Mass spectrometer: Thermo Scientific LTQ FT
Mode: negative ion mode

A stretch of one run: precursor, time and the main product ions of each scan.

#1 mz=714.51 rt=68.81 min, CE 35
255.24 (41), 256.18 (4), 277.12 (20), 278.42 (4), 279.17 (100), 280.20 (13), 452.15 (20), 453.22 (4), 459.22 (3), 480.20 (7), 532.32 (2), 667.51 (3), 671.02 (3), 699.55 (3)

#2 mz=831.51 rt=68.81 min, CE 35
240.99 (15), 255.24 (42), 277.19 (14), 297.04 (16), 391.08 (57), 553.25 (100), 554.35 (11), 571.28 (24), 575.21 (21), 727.93 (13), 728.88 (10), 761.08 (8), 769.34 (13), 770.28 (10)

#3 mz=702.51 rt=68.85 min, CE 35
255.26 (25), 256.24 (3), 267.19 (100), 268.19 (14), 434.21 (1), 447.35 (3), 452.20 (13), 453.27 (2), 460.79 (1), 464.17 (2), 683.60 (3), 684.45 (2), 685.53 (2), 686.62 (3)

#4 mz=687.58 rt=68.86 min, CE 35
641.58 (100), 642.54 (24)

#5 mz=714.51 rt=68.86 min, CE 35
255.15 (33), 256.26 (4), 277.21 (20), 279.13 (100), 280.19 (16), 434.25 (2), 452.16 (19), 453.24 (4), 459.13 (3), 460.14 (2), 480.24 (5), 646.42 (2), 669.26 (2), 671.01 (2)

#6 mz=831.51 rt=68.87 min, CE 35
240.99 (20), 255.18 (39), 277.20 (18), 297.05 (19), 391.11 (65), 392.06 (15), 413.19 (11), 553.19 (100), 554.29 (14), 571.27 (23), 573.24 (10), 575.11 (27), 769.23 (11), 783.17 (12)

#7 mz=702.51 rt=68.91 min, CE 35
255.19 (29), 256.26 (5), 267.22 (100), 268.26 (16), 447.23 (3), 448.37 (1), 452.18 (16), 453.40 (2), 460.91 (1), 464.19 (2), 683.58 (4), 684.49 (4), 685.60 (2), 686.50 (1)

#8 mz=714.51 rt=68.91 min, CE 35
255.26 (29), 256.31 (7), 277.24 (20), 278.31 (5), 279.19 (100), 280.29 (23), 452.23 (20), 453.31 (3), 458.61 (2), 459.25 (3), 476.13 (2), 480.13 (4), 532.45 (3), 668.59 (2)

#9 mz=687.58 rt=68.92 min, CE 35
641.49 (100), 642.54 (21)

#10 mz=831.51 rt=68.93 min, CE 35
241.03 (23), 255.26 (43), 277.31 (22), 297.03 (18), 391.14 (55), 392.13 (9), 413.22 (10), 553.20 (100), 554.20 (19), 571.27 (20), 575.04 (27), 728.86 (10), 769.25 (12), 783.11 (13)

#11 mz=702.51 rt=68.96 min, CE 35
253.26 (1), 255.22 (33), 256.32 (4), 267.19 (100), 268.17 (13), 434.26 (2), 447.22 (2), 452.19 (16), 453.32 (2), 464.21 (1), 683.45 (3), 684.52 (2), 685.47 (3), 686.41 (4)

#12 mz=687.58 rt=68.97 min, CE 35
641.51 (100), 642.54 (26)

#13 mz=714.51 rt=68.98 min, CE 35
255.21 (25), 256.30 (5), 277.16 (16), 279.12 (100), 280.24 (16), 452.19 (19), 453.23 (2), 459.14 (2), 461.18 (2), 480.29 (3), 667.37 (3), 668.26 (2), 669.82 (2), 671.01 (4)

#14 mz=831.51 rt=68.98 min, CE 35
240.90 (25), 255.31 (59), 277.12 (23), 296.92 (22), 390.56 (12), 391.27 (67), 412.99 (12), 553.13 (100), 554.31 (28), 571.26 (24), 573.31 (12), 575.22 (23), 729.03 (12), 783.12 (10)

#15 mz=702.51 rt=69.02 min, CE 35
253.26 (2), 255.21 (29), 256.25 (5), 267.21 (100), 268.25 (18), 447.19 (2), 452.14 (20), 453.30 (3), 464.02 (2), 683.63 (3), 684.48 (2), 685.44 (3), 686.46 (2), 702.48 (2)

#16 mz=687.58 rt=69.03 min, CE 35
641.55 (100), 642.62 (24)

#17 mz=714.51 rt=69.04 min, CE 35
255.17 (37), 256.30 (7), 277.20 (19), 278.57 (13), 279.20 (100), 280.21 (17), 451.46 (3), 452.25 (22), 453.29 (2), 459.18 (3), 460.11 (3), 480.24 (5), 667.01 (2), 668.26 (2)

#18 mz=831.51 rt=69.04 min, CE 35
240.98 (14), 255.22 (39), 277.16 (11), 296.95 (11), 391.03 (50), 553.29 (100), 554.31 (18), 571.27 (26), 575.14 (27), 710.94 (10), 728.97 (10), 769.09 (8), 770.27 (11), 786.58 (11)

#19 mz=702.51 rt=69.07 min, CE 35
253.14 (2), 255.22 (34), 256.25 (5), 267.19 (100), 268.23 (15), 447.26 (2), 452.17 (15), 453.16 (2), 460.73 (2), 464.17 (3), 683.48 (5), 684.35 (4), 685.52 (4), 686.43 (2)

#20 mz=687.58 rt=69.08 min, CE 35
641.55 (100), 642.57 (28)

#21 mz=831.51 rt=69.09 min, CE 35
241.00 (18), 255.21 (53), 277.21 (23), 297.03 (24), 391.06 (67), 392.07 (11), 412.98 (10), 553.25 (100), 554.27 (24), 571.28 (37), 575.21 (30), 770.53 (12), 783.14 (19), 786.49 (13)

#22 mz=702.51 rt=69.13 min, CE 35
255.22 (31), 256.20 (4), 267.20 (100), 268.19 (17), 434.14 (2), 447.29 (3), 448.34 (2), 452.18 (16), 453.22 (3), 464.16 (3), 683.50 (4), 684.50 (2), 685.41 (3), 686.60 (2)

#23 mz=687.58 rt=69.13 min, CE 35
641.58 (100), 642.52 (26)

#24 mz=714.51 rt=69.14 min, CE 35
218.95 (3), 255.20 (38), 256.26 (4), 277.16 (18), 278.25 (4), 279.21 (100), 280.27 (17), 452.12 (16), 453.17 (6), 459.08 (4), 460.14 (2), 667.31 (4), 668.34 (3), 699.56 (4)

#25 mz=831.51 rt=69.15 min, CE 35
240.89 (13), 255.26 (33), 277.25 (15), 297.15 (14), 391.04 (55), 413.25 (11), 553.23 (100), 554.32 (21), 571.25 (21), 575.13 (24), 769.52 (10), 783.11 (7), 784.21 (12), 786.41 (9)

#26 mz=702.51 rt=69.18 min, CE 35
255.21 (31), 256.19 (5), 267.19 (100), 268.19 (11), 434.13 (2), 447.23 (2), 448.10 (1), 452.13 (20), 453.21 (2), 461.00 (1), 464.07 (2), 683.47 (3), 684.52 (3), 685.40 (4)

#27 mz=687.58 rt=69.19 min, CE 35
641.51 (100), 642.57 (30)

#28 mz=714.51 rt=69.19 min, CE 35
255.18 (33), 256.18 (5), 277.11 (17), 278.22 (5), 279.17 (100), 280.19 (13), 434.19 (2), 452.12 (24), 453.24 (2), 459.31 (2), 476.19 (3), 480.26 (3), 533.33 (2), 671.23 (3)

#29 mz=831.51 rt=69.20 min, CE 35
241.05 (19), 255.23 (45), 277.19 (20), 296.97 (13), 391.22 (65), 392.22 (13), 413.15 (13), 553.14 (100), 554.29 (21), 571.22 (18), 575.25 (25), 728.95 (15), 769.33 (16), 770.39 (13)

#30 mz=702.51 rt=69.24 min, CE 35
255.19 (32), 256.16 (4), 267.17 (100), 268.29 (15), 434.28 (1), 447.32 (3), 452.14 (15), 453.21 (2), 464.18 (1), 683.56 (2), 684.56 (2), 685.53 (4), 686.54 (2), 687.55 (1)
